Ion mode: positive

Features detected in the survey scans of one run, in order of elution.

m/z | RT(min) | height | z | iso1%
723.656 | 16.34 | 1.6e1 | - | -
705.700 | 16.34 | 1.5e1 | - | -
393.302 | 16.34 | 1.1e1 | - | -
579.568 | 16.35 | 4.2e1 | - | -
146.985 | 16.35 | 4.2e1 | - | -
182.195 | 16.35 | 3.7e1 | - | -
560.520 | 16.35 | 3.5e1 | - | -
693.710 | 16.35 | 2.0e1 | - | -
513.520 | 16.35 | 1.5e1 | - | -
538.541 | 16.36 | 4.9e1 | - | -
524.519 | 16.36 | 4.0e1 | - | -
184.987 | 16.36 | 3.4e1 | - | -
615.561 | 16.36 | 3.4e1 | - | -
506.479 | 16.36 | 2.3e1 | - | -
341.270 | 16.36 | 1.6e1 | - | -
284.303 | 16.36 | 1.1e1 | - | -
554.570 | 16.37 | 5.7e1 | - | -
630.595 | 16.37 | 5.3e1 | - | -
583.598 | 16.37 | 3.3e1 | - | -
357.262 | 16.37 | 3.1e1 | - | -
682.650 | 16.37 | 2.7e1 | - | -
521.482 | 16.37 | 1.9e1 | - | -
667.581 | 16.37 | 1.9e1 | - | -
542.442 | 16.37 | 1.5e1 | - | -
624.637 | 16.38 | 5.6e1 | - | -
660.634 | 16.38 | 5.1e1 | - | -
666.664 | 16.38 | 5.0e1 | - | -
650.649 | 16.38 | 4.8e1 | - | -
611.628 | 16.38 | 3.2e1 | - | -
665.668 | 16.38 | 2.7e1 | - | -
560.512 | 16.38 | 2.5e1 | - | -
528.422 | 16.38 | 2.0e1 | - | -
724.687 | 16.38 | 1.7e1 | - | -
719.718 | 16.38 | 1.7e1 | - | -
147.938 | 16.38 | 1.6e1 | - | -
733.687 | 16.38 | 1.6e1 | - | -
141.987 | 16.38 | 1.5e1 | - | -
454.373 | 16.38 | 1.3e1 | - | -
660.630 | 16.39 | 5.1e1 | - | -
652.658 | 16.39 | 5.1e1 | - | -
616.583 | 16.39 | 4.3e1 | - | -
602.567 | 16.39 | 4.3e1 | - | -
536.519 | 16.39 | 4.2e1 | - | -
575.530 | 16.39 | 3.3e1 | - | -
553.538 | 16.39 | 3.3e1 | - | -
714.659 | 16.39 | 3.0e1 | - | -
512.517 | 16.39 | 2.7e1 | - | -
525.510 | 16.39 | 2.3e1 | - | -
726.674 | 16.39 | 1.9e1 | - | -
509.484 | 16.39 | 1.5e1 | - | -
636.635 | 16.40 | 6.0e1 | - | -
550.529 | 16.40 | 4.6e1 | - | -
555.577 | 16.40 | 2.6e1 | - | -
757.680 | 16.40 | 1.5e1 | - | -
186.986 | 16.40 | 1.5e1 | - | -
588.561 | 16.41 | 4.0e1 | - | -
565.556 | 16.41 | 3.9e1 | - | -
589.547 | 16.41 | 3.7e1 | - | -
700.664 | 16.41 | 2.7e1 | - | -
577.397 | 16.41 | 1.8e1 | - | -
717.696 | 16.41 | 1.8e1 | - | -
245.886 | 16.41 | 1.3e1 | - | -
649.639 | 16.41 | 4.4e1 | - | -
647.634 | 16.41 | 4.1e1 | - | -
644.605 | 16.41 | 3.9e1 | - | -
567.570 | 16.41 | 3.8e1 | - | -
677.666 | 16.41 | 3.7e1 | - | -
563.534 | 16.41 | 3.2e1 | - | -
546.495 | 16.41 | 3.0e1 | - | -
384.352 | 16.41 | 1.4e1 | - | -
113.015 | 16.41 | 1.3e1 | - | -
605.572 | 16.42 | 4.9e1 | - | -
610.628 | 16.42 | 4.6e1 | - | -
595.587 | 16.42 | 4.4e1 | - | -
674.651 | 16.42 | 4.3e1 | - | -
649.628 | 16.42 | 3.2e1 | - | -
525.516 | 16.42 | 3.1e1 | - | -
716.707 | 16.42 | 2.8e1 | - | -
583.589 | 16.42 | 2.6e1 | - | -
553.561 | 16.42 | 2.4e1 | - | -
711.651 | 16.42 | 2.1e1 | - | -
595.599 | 16.43 | 5.0e1 | - | -
554.560 | 16.43 | 4.7e1 | - | -
593.576 | 16.43 | 4.4e1 | - | -
652.679 | 16.43 | 3.9e1 | - | -
141.001 | 16.43 | 2.3e1 | - | -
136.024 | 16.43 | 1.7e1 | - | -
544.488 | 16.43 | 1.3e1 | - | -
622.628 | 16.44 | 5.9e1 | - | -
560.525 | 16.44 | 3.2e1 | - | -
556.578 | 16.44 | 2.8e1 | - | -
569.587 | 16.44 | 2.7e1 | - | -
542.564 | 16.44 | 2.3e1 | - | -
243.894 | 16.44 | 2.0e1 | - | -
650.655 | 16.45 | 5.1e1 | - | -
401.293 | 16.45 | 3.5e1 | - | -
629.583 | 16.45 | 3.4e1 | - | -
184.992 | 16.45 | 2.6e1 | - | -
570.594 | 16.45 | 2.2e1 | - | -
585.500 | 16.45 | 2.0e1 | - | -
